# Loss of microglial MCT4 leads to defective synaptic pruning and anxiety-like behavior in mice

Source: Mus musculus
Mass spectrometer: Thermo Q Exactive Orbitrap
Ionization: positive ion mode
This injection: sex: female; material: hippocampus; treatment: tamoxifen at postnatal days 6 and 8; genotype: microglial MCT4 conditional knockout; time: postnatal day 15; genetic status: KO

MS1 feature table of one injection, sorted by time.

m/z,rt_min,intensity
85.061,1.83,4.2e4
95.086,1.83,3.4e4
131.930,1.83,2.9e4
397.325,1.83,2.2e4
116.107,1.84,1.9e5
216.142,1.84,6.1e4
202.159,1.84,5.4e4
303.059,1.84,5.0e4
389.727,1.84,4.7e4
224.988,1.84,4.3e4
187.134,1.84,3.4e4
288.641,1.84,3.2e4
139.076,1.84,2.8e4
127.023,1.84,2.5e4
183.985,1.84,7.0e4
497.343,1.84,6.2e4
104.016,1.84,2.8e4
98.016,1.84,2.7e4
390.206,1.85,5.1e5
218.121,1.85,2.3e5
410.762,1.85,8.3e4
610.336,1.85,8.1e4
454.293,1.85,5.4e4
421.266,1.85,5.4e4
828.552,1.85,4.9e4
132.056,1.85,4.8e4
229.142,1.85,4.2e4
885.548,1.85,3.4e4
884.544,1.85,3.1e4
401.748,1.85,2.7e4
105.954,1.85,2.7e4
68.993,1.85,3.0e5
190.072,1.85,2.0e5
399.770,1.85,1.8e5
194.118,1.85,1.2e5
115.073,1.85,1.2e5
394.242,1.85,7.5e4
372.244,1.85,6.8e4
406.748,1.85,5.4e4
520.340,1.85,5.3e4
126.022,1.85,3.9e4
385.754,1.85,3.3e4
134.045,1.85,2.9e4
418.748,1.86,3.9e5
494.324,1.86,3.6e5
186.131,1.86,3.5e5
496.340,1.86,2.4e5
524.371,1.86,2.3e5
438.298,1.86,1.5e5
97.076,1.86,1.3e5
132.035,1.86,1.1e5
804.553,1.86,1.1e5
102.066,1.86,1.0e5
274.274,1.86,1.0e5
274.625,1.86,8.9e4
432.257,1.86,8.7e4
332.331,1.86,7.6e4
149.045,1.86,6.9e4
230.248,1.86,4.1e4
523.359,1.86,4.0e4
84.619,1.86,3.9e4
516.306,1.86,3.7e4
127.112,1.86,3.7e4
310.664,1.86,3.6e4
109.101,1.86,3.4e4
401.727,1.86,3.2e4
204.175,1.86,2.8e4
128.107,1.86,2.8e4
417.751,1.86,2.5e4
544.340,1.87,6.4e5
299.633,1.87,2.2e5
426.358,1.87,7.9e4
290.610,1.87,7.4e4
566.322,1.87,7.0e4
480.309,1.87,6.4e4
422.762,1.87,5.9e4
282.624,1.87,2.3e4
66.034,1.87,2.3e4
526.293,1.87,2.9e5
434.233,1.87,1.5e5
84.508,1.87,1.0e5
431.250,1.87,8.8e4
478.330,1.87,6.0e4
291.647,1.87,4.9e4
443.756,1.87,3.7e4
636.351,1.87,2.5e4
257.222,1.88,4.9e5
101.071,1.88,3.7e5
81.521,1.88,3.0e5
415.262,1.88,1.2e5
464.314,1.88,1.1e5
432.764,1.88,1.1e5
522.356,1.88,1.0e5
428.270,1.88,4.7e4
106.046,1.88,4.5e4
142.123,1.88,3.4e4
295.139,1.88,3.3e4
571.286,1.88,2.9e4
297.243,1.88,2.4e4
179.070,1.88,2.3e4
88.509,1.88,1.4e5
400.272,1.88,7.2e4
421.771,1.88,4.7e4
430.748,1.89,1.6e5
525.375,1.89,7.5e4
830.568,1.89,6.7e4
143.981,1.89,2.5e4
153.128,1.89,2.4e4
209.013,1.89,2.3e4
767.542,1.89,2.3e4
354.932,1.89,2.0e4
502.293,1.89,1.9e5
408.759,1.89,1.4e5
754.537,1.89,6.7e4
184.074,1.89,5.4e4
465.317,1.89,2.9e4
155.047,1.90,6.6e5
205.060,1.90,4.0e5
127.016,1.90,2.8e5
784.577,1.90,2.3e5
393.740,1.90,1.9e5
431.756,1.90,1.6e5
420.764,1.90,1.3e5
253.143,1.90,8.9e4
246.087,1.90,8.5e4
780.554,1.90,8.2e4
707.542,1.90,7.9e4
756.553,1.90,7.8e4
86.951,1.90,6.4e4
805.556,1.90,6.3e4
530.324,1.90,5.9e4
736.576,1.90,5.7e4
834.599,1.90,5.4e4
793.559,1.90,5.2e4
278.610,1.90,5.2e4
776.558,1.90,4.8e4
401.246,1.90,4.6e4
798.539,1.90,4.2e4
838.632,1.90,3.9e4
90.507,1.90,3.7e4
580.361,1.90,3.3e4
422.274,1.90,3.2e4
433.768,1.90,3.0e4
836.615,1.90,2.9e4
411.304,1.90,2.8e4
149.024,1.90,2.7e4
783.070,1.90,2.6e4
790.623,1.90,2.6e4
621.304,1.90,2.5e4
402.735,1.90,2.5e4
731.542,1.90,2.4e4
171.138,1.90,2.2e4
361.274,1.90,2.2e4
172.153,1.90,2.0e4
106.053,1.90,1.8e4
413.780,1.91,2.3e4
620.393,1.91,1.2e4
391.285,1.91,1.0e4
748.528,1.92,1.3e5
232.137,1.92,9.5e4
768.555,1.92,8.1e4
570.283,1.92,7.6e4
774.544,1.92,6.1e4
200.165,1.92,5.9e4
766.539,1.92,4.8e4
740.523,1.92,3.2e4
788.047,1.92,2.5e4
708.545,1.92,2.3e4
295.227,1.92,2.3e4
414.253,1.92,2.0e4
109.101,1.92,2.0e4
187.130,1.92,1.6e4
420.251,1.92,1.5e4
107.060,1.92,1.4e4
114.055,1.92,1.3e4
806.570,1.92,6.4e5
786.602,1.92,3.4e5
788.617,1.92,1.8e5
758.570,1.92,1.7e5
832.586,1.92,1.2e5
244.191,1.92,1.2e5
226.180,1.92,1.2e5
85.067,1.92,9.2e4
207.124,1.92,6.6e4
86.951,1.92,6.2e4
792.555,1.92,6.1e4
746.607,1.92,5.8e4
315.134,1.92,5.5e4
132.035,1.92,5.3e4
752.558,1.92,3.5e4
111.024,1.92,3.5e4
81.393,1.92,3.5e4
85.061,1.92,3.3e4
594.377,1.92,3.1e4
89.617,1.92,2.7e4
790.539,1.92,2.6e4
764.523,1.92,2.5e4
366.307,1.92,2.3e4
666.362,1.92,2.3e4
744.554,1.92,2.3e4
